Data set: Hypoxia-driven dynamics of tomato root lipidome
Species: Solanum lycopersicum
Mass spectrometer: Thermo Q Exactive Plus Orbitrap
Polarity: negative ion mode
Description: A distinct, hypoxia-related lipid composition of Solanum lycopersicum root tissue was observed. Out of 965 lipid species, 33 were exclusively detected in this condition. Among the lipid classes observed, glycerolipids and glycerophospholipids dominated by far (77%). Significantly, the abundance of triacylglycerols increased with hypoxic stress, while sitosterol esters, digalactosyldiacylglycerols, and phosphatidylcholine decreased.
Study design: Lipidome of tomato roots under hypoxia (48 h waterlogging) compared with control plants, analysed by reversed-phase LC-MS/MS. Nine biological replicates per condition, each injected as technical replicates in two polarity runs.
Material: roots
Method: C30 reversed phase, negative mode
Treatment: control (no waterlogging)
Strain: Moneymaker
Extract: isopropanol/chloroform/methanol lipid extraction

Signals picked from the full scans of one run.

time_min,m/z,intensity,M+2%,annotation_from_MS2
25.35,117.935,1.2e6,-,
25.37,694.636,5.1e6,11,C43H84NO5-
25.40,115.919,1.2e7,10,
25.40,144.922,8.2e6,-,
25.40,100.932,3.3e6,-,
25.40,220.877,1.7e6,-,
25.40,221.878,1.0e6,-,
25.40,190.888,1.0e6,-,
25.40,224.880,1.0e6,-,
25.40,145.923,9.9e5,-,
25.51,248.960,1.2e6,-,
25.56,212.910,2.6e6,-,
25.59,885.683,1.8e6,20,
25.67,134.893,3.3e6,-,
25.70,136.890,1.0e6,-,
25.72,231.931,1.1e6,-,
25.75,134.893,3.1e6,-,
25.75,222.878,2.3e6,-,
25.75,219.878,1.6e6,-,
25.75,216.879,1.4e6,-,
25.86,248.960,1.7e6,-,
25.88,957.744,1.0e6,25,
25.97,887.699,4.4e6,19,
26.02,112.984,2.6e7,-,
26.05,248.960,2.4e6,-,
26.13,231.931,1.3e6,-,
26.15,136.890,1.0e6,-,
26.18,134.893,3.0e6,-,
26.24,112.984,2.2e7,-,
26.29,913.714,1.6e6,20,
26.32,134.894,2.7e6,-,
26.34,220.877,1.8e6,-,
26.34,216.879,1.6e6,-,
26.34,218.877,1.0e6,-,
26.34,190.888,1.0e6,-,
26.48,248.960,6.2e6,-,
26.53,985.775,1.1e6,-,
26.61,134.893,2.7e6,-,
26.72,112.984,2.2e7,-,
26.75,224.880,1.1e6,-,
26.75,221.878,1.0e6,-,
26.86,915.730,1.4e6,22,
26.94,112.984,2.5e7,-,
26.94,222.878,2.7e6,-,
26.94,134.893,2.0e6,-,
26.94,219.878,1.7e6,-,
26.94,116.920,9.6e5,-,
27.13,941.745,2.2e6,23,
27.18,915.730,9.5e5,26,
27.29,115.919,5.4e6,-,
27.34,941.745,1.7e6,24,
27.48,955.761,1.1e6,27,
27.58,943.761,1.1e6,20,
27.67,955.761,1.2e6,21,
27.77,100.932,1.2e6,-,
27.80,969.777,2.7e6,25,
27.83,943.761,1.0e6,24,
28.02,115.919,5.2e6,-,
28.04,100.932,1.2e6,-,
28.18,971.792,1.4e6,23,
28.42,100.932,1.2e6,-,
28.48,112.984,2.6e7,-,
28.48,116.927,4.1e6,-,
28.48,132.922,1.7e6,-,
28.50,100.932,1.1e6,-,
28.88,248.960,2.2e7,1,
28.88,154.973,9.3e5,-,
28.91,197.963,2.6e6,-,
29.40,112.984,2.2e7,-,
29.61,209.849,1.0e6,-,
29.72,212.849,1.5e6,-,
29.72,210.848,1.0e6,-,
29.72,206.850,1.0e6,-,
30.18,116.927,1.4e6,-,
30.50,195.810,4.2e6,-,
30.64,181.837,1.2e6,-,
30.64,179.840,1.2e6,-,
30.75,197.807,5.5e6,-,
30.75,199.804,2.7e6,-,
31.07,116.927,1.4e6,-,
31.39,370.222,2.3e6,-,
31.42,116.927,1.6e6,-,
31.50,369.218,9.3e6,-,C22H29N2O3-
31.88,116.927,1.9e6,-,
32.07,116.927,1.9e6,-,
32.42,116.927,2.0e6,-,
32.66,115.919,2.0e6,-,
32.82,339.233,5.2e6,-,
32.82,383.259,1.2e6,-,C25H35O3-
32.90,116.927,2.0e6,-,
33.09,116.927,1.9e6,-,
33.23,115.919,2.1e6,-,
33.23,116.927,2.0e6,-,
33.93,116.927,2.0e6,-,
34.42,116.927,1.9e6,-,
34.58,116.927,1.8e6,-,
35.14,226.978,2.8e6,-,
35.33,116.927,1.9e6,-,
35.90,116.927,1.8e6,-,
36.06,116.927,1.7e6,-,
36.36,116.927,1.7e6,-,
36.66,116.927,1.7e6,-,
36.84,116.927,1.7e6,-,
36.93,116.927,1.7e6,-,
37.36,116.927,1.8e6,-,
37.57,113.988,1.0e6,-,
38.14,437.206,9.3e5,-,
38.28,112.984,4.5e7,-,
38.33,551.199,2.0e6,-,
38.38,236.930,1.1e6,-,
38.41,180.972,2.2e6,-,
38.41,128.958,1.1e6,-,
38.44,100.932,3.7e6,-,
38.46,160.917,1.3e6,-,
38.49,116.927,2.7e7,3,
38.49,117.935,2.9e6,-,
38.49,114.933,1.5e6,-,
38.49,133.922,1.3e6,-,
38.49,100.925,1.1e6,23,
38.49,101.932,9.6e5,-,
38.52,144.922,2.2e7,-,
38.52,100.932,7.5e6,-,
38.52,113.925,1.5e6,-,
38.52,336.856,9.1e5,43,
38.55,222.878,2.5e6,-,
38.55,220.877,1.7e6,-,
38.55,219.878,1.5e6,-,
38.55,216.879,1.4e6,-,
38.55,221.878,1.1e6,-,
38.55,224.880,1.1e6,-,
38.55,218.877,9.2e5,-,
38.55,190.888,9.2e5,-,
38.57,149.936,2.1e6,-,
38.57,114.933,9.8e5,-,
38.70,100.932,6.0e6,-,
38.70,133.922,1.1e6,-,
38.97,144.922,1.9e7,-,
38.97,134.893,1.9e6,-,
39.10,133.922,1.0e6,-,
39.18,100.932,5.7e6,-,
39.29,113.925,1.2e6,-,
39.32,144.922,1.8e7,-,
39.32,133.922,1.0e6,-,
39.53,144.922,1.8e7,-,
39.72,133.922,9.2e5,-,
39.77,100.932,5.2e6,-,
39.98,144.922,1.7e7,-,
40.04,113.925,1.1e6,-,
40.09,134.893,1.9e6,-,
40.20,113.925,1.1e6,-,
40.28,100.932,5.1e6,-,
40.51,134.894,9.2e5,-,
40.82,113.925,1.1e6,-,
40.90,134.893,1.5e6,-,
